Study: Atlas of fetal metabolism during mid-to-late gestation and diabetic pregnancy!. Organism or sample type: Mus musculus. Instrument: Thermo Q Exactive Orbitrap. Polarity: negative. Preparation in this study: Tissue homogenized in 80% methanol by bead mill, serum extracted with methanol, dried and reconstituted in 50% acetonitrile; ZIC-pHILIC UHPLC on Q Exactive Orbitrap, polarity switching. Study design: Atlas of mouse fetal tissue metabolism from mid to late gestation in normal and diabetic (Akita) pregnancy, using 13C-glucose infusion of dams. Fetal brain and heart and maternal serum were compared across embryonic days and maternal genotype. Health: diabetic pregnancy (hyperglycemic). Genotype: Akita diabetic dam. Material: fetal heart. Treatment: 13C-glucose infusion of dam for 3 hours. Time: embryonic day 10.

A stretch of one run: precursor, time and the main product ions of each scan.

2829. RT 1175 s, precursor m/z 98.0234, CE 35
53.5223=0.03|59.6251=0.03|63.2367=0.03|63.9012=0.03|74.8657=0.03|75.0936=0.03|98.0234=1.00

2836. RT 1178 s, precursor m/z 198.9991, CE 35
58.9925=0.22|68.9944=0.25|128.9955=1.00|146.9863=0.13|154.9586=0.12

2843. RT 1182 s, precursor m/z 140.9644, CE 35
74.9924=1.00|140.9645=0.04

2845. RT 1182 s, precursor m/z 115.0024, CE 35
59.0124=0.05|68.9942=0.15|71.0125=1.00|71.0487=0.10|74.9922=0.10|115.0022=0.12

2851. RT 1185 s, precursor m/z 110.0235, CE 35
55.5682=0.62|56.1834=0.64|57.9405=0.67|91.2444=1.00

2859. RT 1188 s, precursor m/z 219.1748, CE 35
219.0876=0.01|219.1747=1.00|219.2120=0.01|219.2179=0.01|219.2498=0.01

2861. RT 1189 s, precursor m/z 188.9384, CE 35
56.9945=0.78|59.9840=0.14|74.9923=0.06|99.0414=0.04|114.9634=0.12|148.9604=0.37|162.9593=0.04|188.9384=1.00

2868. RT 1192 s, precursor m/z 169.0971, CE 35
71.0126=0.08|77.1092=0.06|94.9919=0.22|118.8697=0.10|121.8329=0.08|125.0966=0.18|137.1771=0.07|158.1026=0.09|169.0978=1.00

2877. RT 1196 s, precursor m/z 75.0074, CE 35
51.3717=0.01|53.3349=0.01|53.9844=0.01|54.4063=0.01|72.9916=0.05|75.0074=1.00

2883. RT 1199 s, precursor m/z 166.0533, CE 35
79.9559=0.35|80.9636=0.03|166.0531=1.00

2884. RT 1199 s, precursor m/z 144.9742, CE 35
56.9945=1.00|60.9918=0.11|83.0487=0.09|100.9844=0.17|101.0593=0.12

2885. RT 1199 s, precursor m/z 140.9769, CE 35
74.9924=1.00

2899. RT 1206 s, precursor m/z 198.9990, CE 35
58.9925=0.22|68.9944=0.24|128.9955=1.00|146.9864=0.16|154.9587=0.15

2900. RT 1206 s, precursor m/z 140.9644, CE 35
74.9924=1.00

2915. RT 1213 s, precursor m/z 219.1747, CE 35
219.0917=0.01|219.1400=0.01|219.1747=1.00|219.2188=0.01|219.2483=0.01

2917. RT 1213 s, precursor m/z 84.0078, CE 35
52.5000=0.79|52.7036=0.85|70.5156=1.00

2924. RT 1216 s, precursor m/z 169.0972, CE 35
54.9085=0.07|55.9562=0.07|58.9486=0.07|71.0122=0.13|82.0244=0.09|94.9918=0.27|125.0962=0.19|169.0972=1.00

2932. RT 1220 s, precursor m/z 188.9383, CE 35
56.9945=0.70|59.9838=0.11|74.9923=0.03|99.0407=0.04|114.9637=0.14|148.9605=0.31|162.9595=0.04|188.9384=1.00

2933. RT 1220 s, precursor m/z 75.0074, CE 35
51.6029=0.01|72.2174=0.02|72.9916=0.06|75.0074=1.00

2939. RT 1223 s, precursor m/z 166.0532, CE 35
79.9559=0.32|80.9638=0.03|166.0531=1.00

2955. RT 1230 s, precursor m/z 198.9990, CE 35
58.9925=0.22|68.9943=0.24|128.9955=1.00|146.9861=0.14|154.9584=0.13

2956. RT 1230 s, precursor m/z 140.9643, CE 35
74.9924=1.00|140.9641=0.04

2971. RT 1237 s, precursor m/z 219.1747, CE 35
219.0835=0.01|219.1047=0.01|219.1400=0.01|219.1748=1.00|219.2195=0.01|219.2532=0.01

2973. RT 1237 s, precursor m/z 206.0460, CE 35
79.9560=0.06|166.0532=1.00

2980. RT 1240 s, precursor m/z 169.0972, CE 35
70.9391=0.07|71.0126=0.07|72.0380=0.07|78.9343=0.06|93.0426=0.08|94.9915=0.29|125.0956=0.20|150.9376=0.10|169.0971=1.00

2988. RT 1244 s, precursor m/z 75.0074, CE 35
52.5853=0.02|59.4843=0.02|72.9917=0.04|75.0074=1.00

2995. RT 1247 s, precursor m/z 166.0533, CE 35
79.9559=0.36|80.9638=0.03|166.0531=1.00

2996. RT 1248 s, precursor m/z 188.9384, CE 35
56.9944=0.68|59.9838=0.13|74.9923=0.04|82.9735=0.04|99.0413=0.03|114.9637=0.11|148.9607=0.33|162.9588=0.04|175.9180=0.03|188.9383=1.00

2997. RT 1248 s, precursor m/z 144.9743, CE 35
56.9944=1.00|60.9916=0.17|83.0489=0.06|99.0802=0.06|100.9840=0.20|101.0593=0.12

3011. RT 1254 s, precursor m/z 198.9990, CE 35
58.9925=0.20|68.9943=0.26|128.9955=1.00|146.9863=0.15|154.9585=0.16
